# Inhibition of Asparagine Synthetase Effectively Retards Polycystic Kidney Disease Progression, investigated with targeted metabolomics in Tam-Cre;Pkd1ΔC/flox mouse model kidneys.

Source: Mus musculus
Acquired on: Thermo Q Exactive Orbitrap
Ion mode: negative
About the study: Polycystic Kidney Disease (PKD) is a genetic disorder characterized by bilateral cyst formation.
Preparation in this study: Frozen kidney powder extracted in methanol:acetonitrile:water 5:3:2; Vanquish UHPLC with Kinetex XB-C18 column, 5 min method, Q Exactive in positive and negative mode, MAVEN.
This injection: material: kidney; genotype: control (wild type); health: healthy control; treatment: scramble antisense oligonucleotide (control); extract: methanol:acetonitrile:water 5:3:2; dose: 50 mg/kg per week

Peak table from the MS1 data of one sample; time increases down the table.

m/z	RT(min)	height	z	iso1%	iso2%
85.612	2.28	6.5e5	-	-	-
83.025	2.28	3.9e5	-	-	-
272.231	2.28	3.2e5	-	-	-
469.283	2.28	2.1e5	-	-	-
850.567	2.28	1.3e5	-	-	-
902.603	2.29	3.6e5	-	-	-
454.274	2.29	3.1e5	-	-	-
93.949	2.29	1.9e5	-	-	-
256.236	2.29	1.5e5	-	-	-
344.174	2.29	1.5e5	-	-	-
379.244	2.29	1.0e5	-	-	-
386.274	2.29	9.6e4	-	-	-
131.035	2.29	8.1e4	-	-	-
66.010	2.29	7.9e4	-	-	-
782.498	2.29	6.6e5	-	-	-
919.443	2.29	4.0e5	1	71	-
834.577	2.29	3.9e5	-	-	-
823.531	2.29	2.9e5	-	-	-
91.281	2.29	2.8e5	-	-	-
118.918	2.29	2.4e5	-	-	-
723.479	2.29	1.7e5	-	-	-
592.364	2.29	1.6e5	-	-	-
408.269	2.29	1.6e5	-	-	-
241.072	2.29	1.6e5	-	-	-
204.881	2.29	1.4e5	-	-	-
298.156	2.29	1.4e5	-	-	-
724.987	2.29	1.3e5	-	-	-
425.364	2.29	1.2e5	-	-	-
309.174	2.29	1.0e5	-	-	-
780.518	2.29	9.7e4	-	-	-
712.488	2.29	8.6e4	-	-	-
134.865	2.29	5.0e5	-	-	-
136.863	2.29	3.2e5	-	-	-
112.988	2.29	2.1e5	-	-	-
613.032	2.29	1.3e5	-	-	-
255.088	2.29	1.2e5	-	-	-
137.987	2.29	7.1e4	-	-	-
197.155	2.30	3.7e5	-	-	-
831.503	2.30	1.4e5	-	-	-
527.450	2.30	1.3e5	-	-	-
527.253	2.30	1.1e5	-	-	-
723.498	2.30	1.1e5	-	-	-
536.406	2.31	9.5e4	-	-	-
114.020	2.31	9.2e4	-	-	-
97.947	2.31	6.6e5	-	-	-
470.261	2.31	4.5e5	-	-	-
134.866	2.31	3.7e5	-	-	-
98.059	2.31	2.8e5	-	-	-
719.466	2.31	1.8e5	-	-	-
725.493	2.31	1.7e5	-	-	-
93.021	2.31	1.6e5	-	-	-
521.387	2.31	1.5e5	-	-	-
117.933	2.31	1.5e5	-	-	-
832.509	2.31	1.4e5	-	-	-
724.485	2.31	1.4e5	-	-	-
539.326	2.31	1.3e5	-	-	-
765.507	2.31	1.2e5	-	-	-
671.466	2.31	1.1e5	-	-	-
287.114	2.31	1.0e5	-	-	-
832.599	2.31	9.4e4	-	-	-
759.480	2.31	9.1e4	-	-	-
419.320	2.31	8.9e4	-	-	-
203.056	2.31	8.6e4	-	-	-
293.212	2.31	6.3e4	-	-	-
116.926	2.32	5.2e5	-	-	-
329.288	2.32	3.6e5	-	-	-
112.955	2.32	2.1e5	-	-	-
375.277	2.32	1.6e5	-	-	-
313.165	2.32	1.1e5	-	-	-
397.254	2.32	1.1e5	-	-	-
903.525	2.32	9.7e4	-	-	-
327.180	2.32	9.6e4	-	-	-
874.559	2.32	9.4e4	-	-	-
677.550	2.32	9.4e4	-	-	-
757.502	2.32	9.1e4	-	-	-
841.524	2.32	7.8e4	-	-	-
95.952	2.32	7.0e4	-	-	-
78.919	2.32	5.8e5	-	-	-
123.902	2.32	1.4e5	-	-	-
389.344	2.32	6.3e4	-	-	-
128.035	2.32	5.9e4	-	-	-
118.933	2.33	5.9e5	-	-	-
103.004	2.33	2.9e5	-	-	-
117.019	2.33	1.1e5	-	-	-
66.010	2.33	1.1e5	-	-	-
409.262	2.33	7.0e4	-	-	-
452.294	2.33	6.8e4	-	-	-
160.937	2.33	1.2e5	-	-	-
565.466	2.33	6.2e5	1	37	-
874.608	2.33	5.9e5	1	49	-
88.391	2.33	5.4e5	-	-	-
734.477	2.33	4.5e5	1	49	-
491.359	2.33	4.0e5	1	28	-
541.375	2.33	3.1e5	-	-	-
88.503	2.33	2.2e5	-	-	-
895.443	2.33	1.6e5	-	-	-
401.141	2.33	1.4e5	-	-	-
723.479	2.33	1.2e5	-	-	-
687.578	2.33	1.2e5	-	-	-
191.181	2.33	1.1e5	-	-	-
308.198	2.33	8.9e4	-	-	-
614.563	2.33	7.7e4	-	-	-
171.066	2.33	6.4e4	-	-	-
533.352	2.34	3.4e5	-	-	-
180.034	2.34	3.4e5	-	-	-
97.328	2.34	2.5e5	-	-	-
443.242	2.34	5.7e5	-	-	-
99.926	2.34	3.2e5	-	-	-
561.438	2.34	1.2e5	-	-	-
502.285	2.34	1.2e5	-	-	-
365.204	2.34	1.0e5	-	-	-
285.083	2.34	8.1e4	-	-	-
157.051	2.35	1.7e5	-	-	-
71.014	2.35	1.5e5	-	-	-
143.035	2.35	7.7e4	-	-	-
568.982	2.35	1.8e5	-	-	-
878.604	2.35	1.2e5	-	-	-
330.292	2.35	1.0e5	-	-	-
229.196	2.35	8.7e4	-	-	-
241.217	2.35	6.9e4	-	-	-
603.482	2.36	2.6e5	1	54	-
295.228	2.36	2.0e5	-	-	-
867.540	2.36	1.5e5	-	-	-
160.937	2.36	1.0e5	-	-	-
526.203	2.36	8.1e4	-	-	-
82.954	2.36	8.0e4	-	-	-
341.196	2.36	7.6e4	-	-	-
724.519	2.36	6.0e4	-	-	-
223.170	2.36	6.3e5	-	-	-
579.391	2.36	1.4e5	-	-	-
283.228	2.36	1.2e5	-	-	-
677.449	2.36	8.7e4	-	-	-
378.302	2.36	8.4e4	-	-	-
257.212	2.36	8.1e4	-	-	-
501.282	2.37	6.3e5	-	-	-
553.466	2.37	1.9e5	1	41	-
169.051	2.37	1.2e5	-	-	-
779.590	2.37	7.9e4	-	-	-
470.287	2.37	6.5e4	-	-	-
809.516	2.37	5.9e4	-	-	-
429.214	2.37	7.1e5	1	28	-
95.280	2.37	4.7e5	-	-	-
862.608	2.37	4.2e5	1	44	-
611.384	2.37	2.6e5	-	-	-
441.263	2.37	2.3e5	-	-	-
760.492	2.37	2.2e5	1	53	-
285.244	2.37	2.1e5	-	-	-
904.618	2.37	1.9e5	1	83	-
719.487	2.37	1.8e5	-	-	-
248.582	2.37	1.7e5	-	-	-
375.278	2.37	1.4e5	-	-	-
444.245	2.37	1.4e5	-	-	-
255.197	2.37	1.4e5	-	-	-
868.543	2.37	1.1e5	-	-	-
487.268	2.37	9.7e4	-	-	-
569.329	2.37	9.0e4	-	-	-
187.098	2.37	7.8e4	-	-	-
259.082	2.37	7.7e4	-	-	-
461.349	2.37	6.8e4	-	-	-
847.550	2.38	5.1e5	1	61	15
445.239	2.38	2.6e5	-	-	-
161.914	2.38	1.6e5	-	-	-
127.040	2.38	1.2e5	-	-	-
521.387	2.38	1.2e5	-	-	-
627.575	2.38	9.8e4	-	-	-
563.248	2.38	9.2e4	-	-	-
592.364	2.38	8.7e4	-	-	-
173.046	2.38	6.4e5	-	-	-
95.392	2.38	3.0e5	-	-	-
342.173	2.38	2.3e5	-	-	-
375.310	2.38	1.7e5	-	-	-
160.937	2.38	1.6e5	-	-	-
390.329	2.38	1.3e5	-	-	-
724.989	2.38	1.3e5	-	-	-
553.277	2.38	1.2e5	-	-	-
345.168	2.38	1.2e5	-	-	-
784.491	2.38	1.1e5	-	-	-
298.283	2.38	9.0e4	-	-	-
521.397	2.38	6.6e4	-	-	-
78.919	2.38	5.4e5	-	-	-
99.926	2.38	3.1e5	-	-	-
122.976	2.38	1.2e5	-	-	-
839.563	2.38	1.2e5	-	-	-
159.942	2.38	1.1e5	-	-	-
211.170	2.38	1.1e5	-	-	-
343.177	2.38	9.9e4	-	-	-
98.737	2.38	9.7e4	-	-	-
673.482	2.38	8.2e4	-	-	-
417.172	2.38	8.1e4	-	-	-
311.202	2.39	2.8e5	-	-	-
525.201	2.39	2.3e5	-	-	-
344.175	2.39	1.9e5	-	-	-
98.283	2.39	1.2e5	-	-	-
172.991	2.39	1.1e5	-	-	-
761.476	2.39	1.0e5	-	-	-
551.362	2.39	1.0e5	-	-	-
567.482	2.39	4.2e5	-	-	-
91.282	2.39	4.1e5	-	-	-
552.273	2.39	3.7e5	-	-	-
98.171	2.39	2.8e5	-	-	-
